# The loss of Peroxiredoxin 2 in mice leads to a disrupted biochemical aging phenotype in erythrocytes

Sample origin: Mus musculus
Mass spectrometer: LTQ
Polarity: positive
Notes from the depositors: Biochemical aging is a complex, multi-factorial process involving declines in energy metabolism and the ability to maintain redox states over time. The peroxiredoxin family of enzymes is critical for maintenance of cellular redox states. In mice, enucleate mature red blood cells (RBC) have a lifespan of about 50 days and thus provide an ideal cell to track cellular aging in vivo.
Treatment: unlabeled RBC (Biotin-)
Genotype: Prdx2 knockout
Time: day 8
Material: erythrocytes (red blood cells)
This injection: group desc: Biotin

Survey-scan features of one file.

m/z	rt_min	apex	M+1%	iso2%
840.9	4.93	2.3e4	-	-
641.4	4.93	1.9e4	-	-
907.1	4.93	1.8e4	-	-
714.1	4.93	1.2e4	-	-
510.7	4.93	1.1e4	-	-
672.3	4.93	1.0e4	-	-
372.4	4.93	9.3e3	-	-
744.8	4.93	9.3e3	-	-
429.3	4.93	8.1e3	-	-
503.4	4.93	4.4e4	34	-
822.7	4.93	3.8e4	-	-
267.2	4.93	3.6e4	-	-
658.8	4.93	1.4e4	-	-
640.2	4.93	1.1e4	-	-
471.4	4.93	7.4e3	-	-
547.3	4.94	5.3e4	29	-
591.4	4.94	4.7e4	31	-
386.1	4.94	2.4e4	-	-
855.7	4.94	1.7e4	-	-
985.2	4.94	1.5e4	-	-
940.2	4.94	1.3e4	-	-
730.0	4.94	1.3e4	-	-
525.0	4.94	1.1e4	-	-
811.1	4.94	9.9e3	-	-
399.3	4.95	5.9e4	-	-
586.3	4.95	5.4e4	-	-
402.3	4.95	5.0e4	-	-
408.2	4.95	2.3e4	-	-
436.2	4.95	2.2e4	-	-
410.3	4.95	2.2e4	-	-
537.3	4.95	1.2e4	-	-
460.3	4.95	9.0e3	-	-
773.5	4.95	8.8e3	-	-
361.2	4.96	2.7e4	-	-
836.9	4.96	2.4e4	-	-
956.4	4.96	2.3e4	94	-
635.4	4.96	2.2e4	-	-
518.2	4.96	2.0e4	51	-
444.2	4.96	1.9e4	-	-
927.6	4.96	1.5e4	-	-
437.3	4.96	1.3e4	-	-
869.8	4.96	1.2e4	-	-
674.0	4.96	1.2e4	62	-
573.9	4.96	1.2e4	-	-
474.5	4.96	1.1e4	-	-
679.4	4.96	9.6e3	-	-
740.3	4.96	8.7e3	-	-
352.2	4.96	4.5e4	-	-
389.1	4.96	4.5e4	-	-
351.2	4.96	3.1e4	-	-
331.1	4.96	3.1e4	-	-
999.7	4.96	1.6e4	-	-
962.7	4.96	1.0e4	-	-
835.9	4.96	9.6e3	-	-
921.7	4.96	9.5e3	-	-
156.2	4.96	7.3e3	-	-
388.2	4.97	4.5e4	-	-
353.3	4.97	3.0e4	-	-
296.1	4.97	1.8e4	-	-
990.0	4.97	1.5e4	-	-
113.2	4.97	1.2e4	-	-
453.4	4.98	1.7e4	-	-
266.1	4.98	1.3e4	-	-
366.3	4.98	9.5e3	-	-
370.3	4.99	6.7e4	37	-
314.1	4.99	3.0e4	-	-
434.4	4.99	1.8e4	-	-
632.1	4.99	1.3e4	-	-
475.4	4.99	1.3e4	-	-
428.5	4.99	7.9e3	-	-
490.3	4.99	7.5e3	-	-
576.3	4.99	4.5e4	-	-
969.2	4.99	1.9e4	-	-
524.2	4.99	1.7e4	-	-
506.5	4.99	1.5e4	-	-
638.1	4.99	1.3e4	-	-
608.2	4.99	1.3e4	-	-
138.2	4.99	1.3e4	-	-
373.3	4.99	1.2e4	-	-
482.4	4.99	9.3e3	-	-
659.2	4.99	8.5e3	-	-
122.2	4.99	8.2e3	-	-
937.5	5.00	2.9e4	-	-
505.4	5.00	2.2e4	-	-
860.3	5.00	1.8e4	-	-
607.3	5.00	1.8e4	-	-
522.3	5.00	7.6e3	-	-
471.3	5.00	7.5e3	-	-
311.2	5.01	5.9e4	-	-
328.1	5.01	4.5e4	-	-
500.2	5.01	2.8e4	30	-
777.4	5.01	2.7e4	39	-
242.2	5.01	2.4e4	-	-
523.3	5.01	1.3e4	-	-
631.3	5.01	1.2e4	-	-
580.4	5.01	9.0e3	-	-
754.4	5.01	8.4e3	-	-
327.2	5.01	2.9e4	-	-
840.2	5.01	2.3e4	-	-
968.6	5.01	1.6e4	-	-
939.5	5.01	1.6e4	-	-
562.3	5.01	1.4e4	-	-
578.3	5.01	1.3e4	-	-
850.0	5.01	1.3e4	-	-
154.3	5.01	1.0e4	-	-
468.1	5.01	9.3e3	-	-
898.3	5.01	9.1e3	-	-
466.2	5.01	7.5e3	-	-
771.0	5.02	3.5e4	-	-
512.2	5.02	3.3e4	-	-
517.4	5.02	2.0e4	-	-
971.5	5.02	1.9e4	-	-
942.7	5.02	1.4e4	-	-
624.0	5.02	9.8e3	-	-
727.2	5.02	9.7e3	-	-
879.9	5.02	9.4e3	-	-
713.0	5.02	7.6e3	-	-
771.5	5.03	2.8e4	-	-
437.3	5.03	2.0e4	-	-
490.2	5.03	1.1e4	-	-
430.4	5.03	1.0e4	-	-
673.4	5.03	9.1e3	-	-
612.3	5.03	8.3e3	-	-
918.2	5.03	8.1e3	-	-
247.3	5.04	4.8e4	-	-
458.2	5.04	2.5e4	-	-
409.5	5.04	1.8e4	-	-
812.4	5.04	1.8e4	-	-
940.0	5.04	1.7e4	-	-
465.3	5.04	1.3e4	-	-
527.4	5.04	1.1e4	-	-
568.0	5.04	1.0e4	-	-
834.5	5.04	9.9e3	-	-
704.5	5.04	9.5e3	-	-
832.2	5.04	8.6e3	-	-
185.1	5.04	6.6e4	-	-
316.3	5.04	5.2e4	-	-
609.4	5.04	1.3e4	-	-
524.3	5.04	1.2e4	-	-
671.8	5.04	8.6e3	-	-
326.4	5.05	5.4e4	-	-
963.5	5.05	4.1e4	-	-
323.3	5.05	3.2e4	-	-
606.3	5.05	3.0e4	-	-
732.3	5.05	9.2e3	-	-
600.3	5.06	6.2e4	47	-
690.3	5.06	5.4e4	24	21
556.2	5.06	4.9e4	34	-
644.3	5.06	3.9e4	41	27
281.2	5.06	3.6e4	-	-
605.4	5.06	3.5e4	-	-
561.4	5.06	3.5e4	-	-
649.4	5.06	2.7e4	-	-
693.5	5.06	2.2e4	-	-
688.3	5.06	2.0e4	-	-
835.9	5.06	1.6e4	-	-
366.2	5.06	1.4e4	-	-
676.5	5.06	8.3e3	-	-
571.8	5.06	8.1e3	-	-
722.2	5.06	7.5e3	-	-
263.2	5.06	5.7e4	-	-
310.2	5.06	2.7e4	-	-
514.4	5.06	2.3e4	36	-
635.5	5.06	1.2e4	-	-
495.2	5.06	1.1e4	-	-
725.4	5.06	9.8e3	-	-
581.2	5.06	9.1e3	-	-
537.6	5.06	9.0e3	-	-
398.3	5.07	6.4e4	-	-
284.2	5.07	5.9e4	-	-
214.2	5.07	4.2e4	-	-
686.3	5.07	3.5e4	-	-
687.1	5.07	2.6e4	-	-
389.3	5.07	2.4e4	-	-
590.1	5.07	2.3e4	-	-
591.4	5.07	1.8e4	60	-
810.5	5.07	1.8e4	-	-
365.3	5.07	1.4e4	-	-
539.0	5.07	9.8e3	-	-
491.3	5.07	7.9e3	-	-
467.1	5.07	7.6e3	-	-
285.2	5.08	6.0e4	-	-
255.2	5.08	4.9e4	-	-
385.3	5.08	2.3e4	-	-
859.0	5.08	2.2e4	-	-
861.1	5.08	2.1e4	-	-
404.3	5.08	1.9e4	-	-
470.2	5.08	1.6e4	-	-
971.7	5.08	1.5e4	-	-
805.3	5.08	1.4e4	-	-
717.2	5.08	1.4e4	-	-
374.0	5.08	1.2e4	-	-
742.1	5.08	1.1e4	-	-
532.0	5.08	1.1e4	-	-
294.1	5.08	3.0e4	-	-
695.4	5.08	2.6e4	-	-
708.3	5.08	2.4e4	50	-
943.4	5.08	2.3e4	-	-
657.1	5.08	1.8e4	-	-
582.2	5.08	1.6e4	-	-
